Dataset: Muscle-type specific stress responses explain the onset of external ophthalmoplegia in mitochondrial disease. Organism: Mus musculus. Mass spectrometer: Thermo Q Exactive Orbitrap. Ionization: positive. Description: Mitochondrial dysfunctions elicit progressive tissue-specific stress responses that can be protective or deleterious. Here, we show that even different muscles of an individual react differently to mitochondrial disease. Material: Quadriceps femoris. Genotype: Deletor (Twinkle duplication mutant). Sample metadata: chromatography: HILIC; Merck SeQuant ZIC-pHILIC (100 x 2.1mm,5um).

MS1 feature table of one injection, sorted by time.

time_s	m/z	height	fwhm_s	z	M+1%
675	228.118	1.4e5	14	-	-
676	142.027	2.5e6	7	-	-
676	394.113	9.9e5	20	1	16
676	233.113	4.6e5	9	-	-
676	143.118	3.1e5	10	-	-
676	180.087	3.1e5	8	-	-
676	504.124	2.7e5	16	-	-
676	384.151	2.6e5	14	-	-
676	261.120	2.3e5	13	-	-
676	262.151	2.1e5	8	-	-
676	348.874	1.8e5	13	-	-
676	124.041	1.5e5	9	-	-
677	59.061	2.0e6	5	-	-
677	61.040	1.7e6	12	-	-
677	371.037	6.5e5	19	-	-
677	81.045	5.9e5	6	-	-
677	76.039	4.7e5	6	-	-
677	427.032	4.2e5	19	-	-
677	112.050	2.4e5	6	-	-
677	98.032	2.0e5	5	-	-
677	171.096	1.7e5	12	-	-
677	289.162	1.6e5	8	-	-
678	672.106	3.7e5	7	-	-
678	262.140	2.0e5	16	-	-
678	221.077	1.9e5	10	-	-
678	58.021	1.8e5	5	-	-
679	290.146	2.8e5	8	-	-
679	212.085	2.0e5	8	-	-
679	243.109	2.0e5	8	-	-
679	212.087	1.9e5	14	-	-
679	325.161	1.8e5	7	-	-
679	284.197	1.5e5	5	-	-
680	213.016	2.2e6	9	1	7
680	219.098	7.9e5	8	-	-
680	192.033	5.9e5	22	-	-
680	304.162	3.7e5	8	-	-
680	112.051	2.6e5	6	-	-
680	175.083	2.4e5	7	-	-
680	148.061	1.8e5	8	-	-
680	212.103	1.7e5	8	-	-
